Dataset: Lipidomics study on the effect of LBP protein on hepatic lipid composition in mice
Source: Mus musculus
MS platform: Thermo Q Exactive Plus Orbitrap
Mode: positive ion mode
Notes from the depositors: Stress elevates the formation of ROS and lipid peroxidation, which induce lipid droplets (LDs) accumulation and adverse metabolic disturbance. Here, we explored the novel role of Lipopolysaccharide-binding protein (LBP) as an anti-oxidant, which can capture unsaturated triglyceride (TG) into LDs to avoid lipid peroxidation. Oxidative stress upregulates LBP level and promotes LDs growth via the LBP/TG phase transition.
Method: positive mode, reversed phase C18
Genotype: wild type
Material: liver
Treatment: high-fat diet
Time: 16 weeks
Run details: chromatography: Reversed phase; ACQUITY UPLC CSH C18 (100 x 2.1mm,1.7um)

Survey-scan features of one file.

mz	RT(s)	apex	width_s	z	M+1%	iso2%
713.5345	815	1.7e5	6	-	-	-
203.9290	815	1.4e5	6	-	-	-
983.6171	815	1.4e5	7	-	-	-
987.5796	815	1.4e5	6	-	-	-
204.1736	815	1.3e5	6	-	-	-
957.6367	815	1.2e5	7	-	-	-
605.5532	815	1.1e5	6	-	-	-
883.6776	815	1.0e5	6	-	-	-
1035.6344	815	9.3e4	6	1	76	-
982.6111	815	9.1e4	6	-	-	-
1109.6384	815	8.3e4	6	-	-	-
811.6468	816	1.5e5	18	-	-	-
850.6783	819	1.3e5	6	-	-	-
881.7611	819	1.3e5	15	1	58	-
879.7457	819	8.9e4	17	1	53	-
1368.3904	826	3.5e5	6	1	133	-
686.5889	827	6.5e5	7	1	48	-
735.7376	827	3.2e5	7	-	-	-
749.7534	827	3.0e5	7	-	-	-
692.6702	827	2.1e5	6	-	-	-
676.6250	829	1.3e5	6	-	-	-
654.6433	830	1.5e5	6	-	-	-
799.6461	830	1.2e5	12	-	-	-
522.5634	831	5.8e5	7	1	40	-
680.6699	831	1.8e5	6	-	-	-
660.5729	833	7.8e5	7	1	45	15
709.7216	833	3.6e5	6	1	43	-
304.8958	833	3.6e5	172	-	-	-
723.7376	833	3.3e5	6	1	59	-
666.6545	833	2.4e5	6	-	-	-
712.5864	833	2.0e5	6	-	-	-
424.8988	833	1.8e5	164	-	-	-
362.9279	833	1.6e5	169	-	-	-
222.1500	833	7.3e4	223	-	-	-
948.2895	834	6.6e5	7	1	85	54
829.7208	834	6.1e5	8	1	52	-
947.2902	834	4.0e5	7	-	-	-
316.2495	834	7.1e4	168	-	-	-
834.6833	835	1.6e6	5	1	48	13
812.7011	835	1.0e6	5	1	49	17
794.6911	835	2.0e5	7	-	-	-
817.7195	837	2.5e5	7	1	62	-
414.8700	837	7.3e4	99	-	-	-
670.6153	840	5.7e5	7	1	45	-
648.6330	840	3.8e5	7	-	-	-
1190.3799	841	1.5e5	6	-	-	-
656.5862	842	1.4e5	33	1	57	-
682.6024	842	1.2e5	11	1	50	-
687.5579	842	1.1e5	8	-	-	-
661.5422	842	8.8e4	11	-	-	-
773.6307	844	4.2e5	10	1	52	-
768.6755	844	2.7e5	10	1	54	-
851.7025	844	1.4e5	18	1	49	-
789.6041	844	9.7e4	7	-	-	-
498.9036	844	8.2e4	101	-	-	-
524.4614	845	9.5e5	7	1	45	-
829.7215	845	5.8e5	8	1	55	-
213.1650	845	1.8e5	7	-	-	-
346.8818	845	7.4e4	165	-	-	-
356.9109	846	1.9e5	170	-	-	-
399.3487	846	8.1e4	208	-	-	-
794.6917	848	1.6e5	14	1	74	-
672.6308	849	1.9e5	6	-	-	-
650.6488	849	1.8e5	6	-	-	-
492.8866	851	8.6e4	97	-	-	-
799.6468	852	2.7e5	14	1	53	-
420.8871	852	9.1e4	104	-	-	-
882.7653	852	8.0e4	15	-	-	-
815.6209	852	7.9e4	11	-	-	-
817.6156	853	1.9e5	6	1	64	-
910.7231	853	1.3e5	17	1	81	-
814.6756	855	7.3e5	7	1	56	-
835.6051	855	4.2e5	7	1	58	-
624.6330	855	3.3e5	7	1	53	-
819.6305	855	3.0e5	7	-	-	-
646.6150	855	2.9e5	7	-	-	-
352.8991	858	7.4e4	105	-	-	-
1442.4088	859	2.7e5	6	1	140	-
278.8945	859	1.5e5	170	-	-	-
690.6410	860	2.3e5	6	-	-	-
668.6591	860	2.3e5	6	-	-	-
909.7205	860	2.1e5	17	-	-	-
904.7647	860	1.7e5	15	1	61	-
372.8834	862	1.4e5	173	-	-	-
637.7003	863	1.2e6	6	1	44	9
623.6849	863	1.1e6	6	1	46	10
618.6217	863	8.8e5	7	1	43	10
558.5611	863	8.4e5	7	1	41	-
594.6330	863	7.4e5	7	-	-	-
595.6311	863	5.6e5	7	1	33	-
580.6170	863	4.0e5	7	1	36	-
494.5319	863	2.5e5	6	1	44	-
674.5885	863	2.2e5	6	-	-	-
574.5352	863	1.5e5	6	-	-	-
935.7361	863	7.9e4	17	-	-	-
482.9564	869	5.0e5	7	2	74	-
430.9159	870	1.8e5	108	-	-	-
964.9054	870	1.7e5	7	-	-	-
647.5625	871	8.3e5	8	1	44	-
663.5365	871	1.8e5	8	1	49	-
